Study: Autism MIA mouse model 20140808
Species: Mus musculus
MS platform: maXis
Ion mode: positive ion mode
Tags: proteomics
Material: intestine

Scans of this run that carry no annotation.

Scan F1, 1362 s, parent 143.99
strong (>30%): 133.98 124.97 103.95
medium (5-30%): 115.97 130.56 133.95 110.98 120.03 123.96 109.74

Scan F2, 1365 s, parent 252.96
strong (>30%): 234.95 216.94 198.93 208.93 252.96 213.92 252.96 220.60 230.92
medium (5-30%): 212.94

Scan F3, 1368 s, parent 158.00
strong (>30%): 133.98 106.99 134.99 142.99
medium (5-30%): 117.60 142.86 143.49 139.95 115.97 144.98

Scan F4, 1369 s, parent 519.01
strong (>30%): 507.49 508.02 480.28 481.27 481.29 306.35 424.18 418.34 429.80 453.31

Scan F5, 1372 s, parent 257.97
strong (>30%): 234.95 133.96 198.93 200.54 142.98 200.93 235.95 214.51 216.93 133.10

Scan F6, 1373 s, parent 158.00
strong (>30%): 133.98 106.99 142.98 124.97 115.96 116.98 48.09 121.03 106.96 114.55

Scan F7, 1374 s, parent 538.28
strong (>30%): 498.49 538.27 446.13 538.32 474.83 507.46 507.99 507.51 480.50 130.08

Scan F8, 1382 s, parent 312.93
strong (>30%): 294.92 272.15 291.89 205.61 291.40 273.19 262.14 303.72 269.91 278.08

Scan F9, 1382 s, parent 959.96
strong (>30%): 959.96
medium (5-30%): 442.10 542.02 939.81 299.16 341.02 887.27 960.08 275.01 850.16

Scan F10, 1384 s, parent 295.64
strong (>30%): 295.64 163.97 200.00 286.64 277.63 181.98 134.95 272.81 191.97 276.89

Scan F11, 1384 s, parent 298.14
strong (>30%): 295.64 163.97 286.63 277.63 298.14 181.98
medium (5-30%): 287.13 278.13 258.25 270.14

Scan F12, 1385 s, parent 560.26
strong (>30%): 560.26
medium (5-30%): 557.24 557.77 557.28 461.00 540.23 515.17 555.31 556.25 537.65

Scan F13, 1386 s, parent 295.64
strong (>30%): 181.98 286.63 268.62 277.62 253.20 295.63 171.84 236.59 181.74 214.92

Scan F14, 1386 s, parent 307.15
strong (>30%): 305.17 163.97 296.14 272.93 274.41 279.61 175.14 239.07 293.08 215.57

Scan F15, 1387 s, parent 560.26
strong (>30%): 560.26
medium (5-30%): 558.25 540.24 557.27 557.76 539.26 434.94 518.24 367.54 391.31

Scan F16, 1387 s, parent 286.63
strong (>30%): 251.88 280.07 243.41 175.99 244.92 247.20 221.92 237.07 201.68 240.25

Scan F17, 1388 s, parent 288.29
strong (>30%): 288.29
medium (5-30%): 247.08 180.08 106.08 176.53 176.75 190.60 249.07 275.91 274.07

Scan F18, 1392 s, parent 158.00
strong (>30%): 133.98 115.97 142.99 125.47 124.97 106.99 134.48 134.94 137.96 89.65

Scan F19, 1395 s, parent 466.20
strong (>30%): 466.20 391.16 345.56
medium (5-30%): 189.10 284.13 343.88 418.84 424.49 449.52 463.06

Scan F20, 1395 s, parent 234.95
strong (>30%): 234.95 198.94 193.92 176.94 167.04 198.97 107.87 199.92 164.92 202.95

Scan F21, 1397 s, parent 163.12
strong (>30%): 139.56 121.54 130.55 148.56 115.97 137.05 99.06 103.31 59.28 149.57

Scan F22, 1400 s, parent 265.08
strong (>30%): 138.99 134.94 130.66 203.98 157.01 136.97 67.18 228.69 218.94 235.76

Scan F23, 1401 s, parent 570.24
strong (>30%): 570.24 552.23
medium (5-30%): 527.07 525.83 538.01 502.64 283.14 518.79 516.22 466.80

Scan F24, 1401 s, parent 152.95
strong (>30%): 139.56 134.94 148.56 116.93 129.56 149.04 137.05 139.60 151.14 112.54

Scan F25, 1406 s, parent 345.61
strong (>30%): 270.64 289.67 291.39 332.13 331.62 220.35 336.60 124.01 320.04 343.20

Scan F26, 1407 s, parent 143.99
strong (>30%): 121.97 133.98 103.96 134.47 100.11
medium (5-30%): 123.96 94.60 126.53 123.93 125.98

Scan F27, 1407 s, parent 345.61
strong (>30%): 345.61 342.23 290.60 302.58 345.63 331.61 292.68 266.08 313.60 314.77

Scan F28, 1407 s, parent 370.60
strong (>30%): 345.61 354.62 367.63 358.63 337.40 299.90 314.10 368.59 315.61 346.10

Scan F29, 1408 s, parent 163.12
strong (>30%): 148.57 139.56 142.98
medium (5-30%): 138.50 128.55 150.55 77.96 124.95 117.96 131.05

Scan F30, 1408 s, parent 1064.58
strong (>30%): 478.26 514.28 480.28 1064.59 953.87 241.15 685.69 312.24 126.02 554.28

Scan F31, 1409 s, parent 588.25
strong (>30%): 570.24 532.18 460.17 588.24 436.04 497.24 490.78 541.64 313.87 194.30

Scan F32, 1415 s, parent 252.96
strong (>30%): 234.95
medium (5-30%): 195.46 130.05 201.93 211.46 212.56 103.00 235.95 236.74 159.12

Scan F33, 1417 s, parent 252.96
strong (>30%): 234.95 216.94 252.95 198.94 235.95 191.10 236.95 199.93
medium (5-30%): 218.67 195.92

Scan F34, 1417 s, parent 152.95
strong (>30%): 134.94 152.95 116.93 126.00 132.57 101.03 137.06 135.94 81.07 137.55

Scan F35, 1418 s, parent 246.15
strong (>30%): 246.15 244.26 231.44 140.28 167.05 195.93 124.99 212.91 146.88 171.04

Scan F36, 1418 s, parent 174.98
strong (>30%): 174.97 143.07 137.28 138.96 162.54
medium (5-30%): 156.96 116.07 170.97 124.98 140.96

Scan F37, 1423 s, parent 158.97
strong (>30%): 133.98 142.98 84.29 117.89
medium (5-30%): 115.97 107.00 97.95 106.96 143.98 151.99

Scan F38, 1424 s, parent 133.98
strong (>30%): 95.01 115.97 133.98 119.49 90.51 61.69 116.93 124.97 113.96 105.07

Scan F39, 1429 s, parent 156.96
strong (>30%): 133.98 124.97
medium (5-30%): 142.99 137.06 116.51 128.05 106.96 143.49 126.47 118.00

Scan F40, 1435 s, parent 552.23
strong (>30%): 552.22 325.83 519.00 177.10 451.50 527.51
medium (5-30%): 219.18 226.07 359.16 495.16

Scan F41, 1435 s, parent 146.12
strong (>30%): 133.98 103.96 121.96 142.99 146.14 134.97 123.97 61.00 89.70 97.95

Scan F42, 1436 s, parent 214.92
strong (>30%): 191.94 65.23 144.49 174.97 125.98 151.05 195.13 215.01 158.04 213.02

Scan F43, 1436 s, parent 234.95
strong (>30%): 234.95 198.93 216.95 186.94 203.14 88.32 137.10 192.94 212.97 214.44

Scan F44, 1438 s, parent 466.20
strong (>30%): 466.19 372.66 258.11 413.54
medium (5-30%): 145.09 159.04 284.11 388.85 158.64 338.89

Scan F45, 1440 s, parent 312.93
strong (>30%): 294.92 258.89 238.06 244.66 288.41 255.91 207.57 300.39 257.96 222.43

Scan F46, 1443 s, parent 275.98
strong (>30%): 234.95 236.94 198.93 162.94 216.94 252.11 250.93 271.10 263.58 245.57

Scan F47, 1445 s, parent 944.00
strong (>30%): 943.99 869.80 581.45
medium (5-30%): 380.24 785.78 770.90 772.87 826.61 697.73 310.25

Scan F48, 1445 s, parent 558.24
strong (>30%): 558.25 171.09 523.79 452.90 342.84 471.51 520.83 491.90 522.27 523.52

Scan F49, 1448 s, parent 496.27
strong (>30%): 126.02 460.26 159.12 143.97 461.24 187.17 496.27 359.34 353.24 326.12

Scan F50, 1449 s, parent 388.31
strong (>30%): 388.30 313.60 388.22 222.52 230.92 360.86 368.88 339.12 289.52 293.33

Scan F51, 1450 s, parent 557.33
strong (>30%): 254.16 419.08 381.03 555.24 184.07 457.98 394.53 426.83 493.73 540.21

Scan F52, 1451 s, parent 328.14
strong (>30%): 328.14
medium (5-30%): 268.13 298.13 295.44 112.45 305.64 256.94 266.59 308.61 327.76

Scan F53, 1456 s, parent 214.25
strong (>30%): 214.25 167.05 142.99 150.47 211.95 170.96 210.54 148.04 198.13 167.07

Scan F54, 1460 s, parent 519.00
strong (>30%): 507.50 498.48 359.56 382.97 474.80 508.52 300.85 47.11 500.98 312.90

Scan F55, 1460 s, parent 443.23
strong (>30%): 443.23 406.30 396.09
medium (5-30%): 291.88 367.99 276.21 362.93 392.17 175.06 348.10

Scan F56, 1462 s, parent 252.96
strong (>30%): 234.95 216.93 216.93 203.91 208.94 149.97 211.10 148.98 199.95 165.19

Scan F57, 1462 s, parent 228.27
strong (>30%): 228.27
medium (5-30%): 185.94 187.11 193.09 203.95 206.01 75.62 187.17 200.09 148.95

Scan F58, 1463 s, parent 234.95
strong (>30%): 200.95 198.94 221.93 97.89 163.99 216.95 202.46 198.47 148.06 191.94

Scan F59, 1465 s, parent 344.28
strong (>30%): 260.91 344.29 309.46 304.07 163.07 285.62 291.50 294.15 301.08 90.21

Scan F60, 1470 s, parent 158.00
strong (>30%): 133.98 116.97 134.95 137.06 142.98 118.00 124.97 134.05 86.05 115.97

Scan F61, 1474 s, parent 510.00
strong (>30%): 173.10 382.38 383.74 439.00 394.19 326.92 406.87 446.85 360.36 461.82

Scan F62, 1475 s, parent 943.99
strong (>30%): 944.00 733.67 851.10 904.66 812.62 761.66 918.62 865.13 927.28
medium (5-30%): 486.24

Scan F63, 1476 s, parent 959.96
strong (>30%): 959.96
medium (5-30%): 243.13 783.18 706.69 487.77 949.29 512.74 859.76 693.03 852.12

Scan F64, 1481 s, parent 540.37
strong (>30%): 498.49 255.21 507.50 480.49 507.99 383.34
medium (5-30%): 540.38 169.00 432.57 123.14

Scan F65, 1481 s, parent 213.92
strong (>30%): 124.97 133.98 115.97 161.03 181.01 201.10 134.98 144.00 184.04 192.96

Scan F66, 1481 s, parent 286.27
strong (>30%): 286.28 268.26
medium (5-30%): 235.42 269.27 269.16 252.96 201.18 199.92 86.82 185.12

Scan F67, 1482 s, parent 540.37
strong (>30%): 498.48 507.49 150.96 480.47 499.00 283.24 365.31 321.92 424.47 255.21

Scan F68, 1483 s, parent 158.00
strong (>30%): 133.98 124.97 142.98 149.06 115.98 111.70 125.00 106.96 134.48 134.00

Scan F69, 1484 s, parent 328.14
strong (>30%): 328.15 310.65 258.91 238.10 268.79 228.56 268.13 263.92 311.62 222.41

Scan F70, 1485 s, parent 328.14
strong (>30%): 328.14 298.13 296.94 310.13 293.89 268.14 296.64 238.12 298.63 242.90

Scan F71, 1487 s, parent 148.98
strong (>30%): 140.06 128.05 139.56 130.01 123.96 121.55 126.52 84.54 112.54 115.96

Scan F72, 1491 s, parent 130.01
strong (>30%): 119.54 97.96 106.49 119.06 97.49 116.00 59.36 112.01 116.93 99.00

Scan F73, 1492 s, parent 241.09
strong (>30%): 241.11 215.44 178.08 237.04 216.47 241.44 220.43 164.06 182.98 113.85

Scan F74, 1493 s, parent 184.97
strong (>30%): 133.98 184.97 163.12 145.10 143.49 172.97 127.10 138.96 142.99 175.02

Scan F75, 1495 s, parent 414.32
strong (>30%): 414.32 298.54 372.19 363.43 348.29 390.86 256.90 304.91 414.28 359.23

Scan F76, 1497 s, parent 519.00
strong (>30%): 498.50 499.00 349.01 480.46 361.88 382.86 454.00 476.79 507.53 395.50

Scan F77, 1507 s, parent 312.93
strong (>30%): 312.93 294.92 258.89 276.91 261.92 252.41 295.90 218.63 272.90 284.90

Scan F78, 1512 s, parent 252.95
strong (>30%): 234.95 216.94 214.65 227.95 222.41 220.43 236.94 176.92 229.67 115.55

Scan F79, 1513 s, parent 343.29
strong (>30%): 240.23 343.29 241.23 301.06 301.23 317.56 287.14 218.91
medium (5-30%): 301.84 341.21

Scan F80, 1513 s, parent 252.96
strong (>30%): 216.94 198.93 211.08 234.95 230.92 180.95 231.94 176.43 212.93 222.92

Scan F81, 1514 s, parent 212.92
strong (>30%): 133.98 174.48 113.40 140.92 97.97 191.94 164.62 182.10 125.98 127.97

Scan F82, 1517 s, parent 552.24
strong (>30%): 552.23 534.24 528.51 529.00 433.51 529.98 528.01 507.10 466.05 503.25

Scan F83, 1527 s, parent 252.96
strong (>30%): 234.95 252.96 216.94 158.93 124.97
medium (5-30%): 229.90 96.56 215.44 218.95 230.93

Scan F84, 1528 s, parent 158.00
strong (>30%): 133.98 115.97
medium (5-30%): 142.98 134.94 152.97 124.97 127.96 125.47 126.97 107.00

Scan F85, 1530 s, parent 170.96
strong (>30%): 134.94 152.95 116.93 100.60 145.97 128.13 131.54 112.55 153.95 133.99

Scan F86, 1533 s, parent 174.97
strong (>30%): 174.97 126.00 140.49 126.49 143.04 135.48 116.98 151.05 133.98 144.57

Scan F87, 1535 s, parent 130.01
strong (>30%): 97.50 118.00 115.50 116.93 110.54
weak (<5%): 68.49

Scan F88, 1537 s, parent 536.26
strong (>30%): 536.27 468.65 427.41 212.54 440.63 504.34 464.05 95.08 392.10 518.26

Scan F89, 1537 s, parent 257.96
strong (>30%): 234.95 216.93 140.91 222.03 198.06 216.95 234.82 252.95 172.97 194.91

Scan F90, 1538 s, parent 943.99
strong (>30%): 943.99 944.06 872.32
medium (5-30%): 773.41 367.92 803.17 892.18 697.71 52.78 659.24

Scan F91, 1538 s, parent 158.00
strong (>30%): 133.98 134.98 116.97 117.47 144.49 142.98 115.97 133.94 106.99 67.86

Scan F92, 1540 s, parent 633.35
strong (>30%): 633.36 51.82 517.26 548.80 458.86 609.79 144.10 624.79 497.83 617.21

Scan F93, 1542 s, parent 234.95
strong (>30%): 234.95 144.57 213.92 206.96 196.95 73.35 212.96 193.95 196.45 230.94

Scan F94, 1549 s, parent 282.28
strong (>30%): 282.28
medium (5-30%): 235.13 260.90 242.91 271.43 251.93 264.27 267.57 129.07 269.14

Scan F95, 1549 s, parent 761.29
strong (>30%): 299.14 475.17
medium (5-30%): 697.67 761.28 297.14 625.26 636.93 693.60 710.03 744.21

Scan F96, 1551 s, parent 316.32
strong (>30%): 316.32
medium (5-30%): 125.17 264.57 249.89 221.07 279.43 289.12 293.37 295.67 220.93

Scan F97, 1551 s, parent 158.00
strong (>30%): 142.99 115.96 106.98 106.97 146.08 116.97 135.97 134.47 133.98 125.48

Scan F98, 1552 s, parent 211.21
strong (>30%): 133.98 176.04 58.78 139.02 153.04 134.49 208.96 165.40 153.97 185.46

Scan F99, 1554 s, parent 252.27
strong (>30%): 252.27 234.95 198.93 216.93 243.18 217.95 213.64 235.95 123.12 216.95

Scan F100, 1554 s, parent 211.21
strong (>30%): 172.97 196.37 143.94 133.98 142.98 183.03 188.05 122.97 201.11 170.96

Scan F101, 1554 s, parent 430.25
strong (>30%): 362.20 362.28 346.26 400.86 237.18 296.62 322.27 406.86 148.09 397.42

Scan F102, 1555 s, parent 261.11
strong (>30%): 261.11 149.06 148.52 129.04 121.08 254.96 177.95 244.83 152.95 251.92

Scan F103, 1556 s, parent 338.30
strong (>30%): 338.30 206.03 279.62 298.60 281.90 301.02 113.52 297.08 290.38 294.91

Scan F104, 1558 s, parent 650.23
strong (>30%): 572.25 554.25
medium (5-30%): 570.25 554.29 629.81 107.08 555.26 641.71 517.91 132.98

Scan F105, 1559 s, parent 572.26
strong (>30%): 572.26 570.24 540.02 203.09 463.82 536.22 552.95 570.70 287.19 528.98

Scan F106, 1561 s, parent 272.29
strong (>30%): 272.29
medium (5-30%): 221.93 239.98 138.67 249.18 262.43 270.65 241.30 212.65 132.90

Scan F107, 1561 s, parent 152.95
strong (>30%): 134.94 116.93 136.29 119.02 137.08 136.94 128.98 152.96 125.98 151.13

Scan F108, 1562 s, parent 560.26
strong (>30%): 560.26 545.26 558.25 504.84 500.20 245.16 469.84 123.05 261.12 189.08

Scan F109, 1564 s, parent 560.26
strong (>30%): 560.26 487.27 336.22 444.27 450.01 504.34
medium (5-30%): 544.55 270.09 416.78 521.26

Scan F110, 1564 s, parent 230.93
strong (>30%): 209.95 214.92 156.12 212.45 217.44 200.95 170.96 195.62 219.93 191.95

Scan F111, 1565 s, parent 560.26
strong (>30%): 560.26 172.96 460.85
medium (5-30%): 452.29 520.18 484.29 501.60 502.80 232.92 520.43

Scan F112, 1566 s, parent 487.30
strong (>30%): 487.31 428.86 392.83 333.86 412.61 428.82 422.58 93.94 344.05 446.94

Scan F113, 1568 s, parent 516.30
strong (>30%): 462.27 481.27 199.14 498.30 480.28 337.26 481.30 516.29 456.65 224.16

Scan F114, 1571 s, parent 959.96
strong (>30%): 959.97 895.59 696.08
medium (5-30%): 149.06 783.12 804.74 808.11 889.64 958.44 542.40

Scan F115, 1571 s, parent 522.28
strong (>30%): 498.50 486.26 250.37 478.83 481.87 143.10 443.55 322.12 127.26 246.03

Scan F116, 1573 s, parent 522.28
strong (>30%): 498.49 148.00 522.29 507.49 442.48 432.79 516.51 499.01 315.61 421.27

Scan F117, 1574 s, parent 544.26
strong (>30%): 507.50 544.27 510.00 508.01 498.99 498.49 480.49 199.46 293.99 428.06

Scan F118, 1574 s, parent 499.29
strong (>30%): 464.28 462.27 126.02 463.26 465.28 384.61 482.30 408.34 464.39 483.29
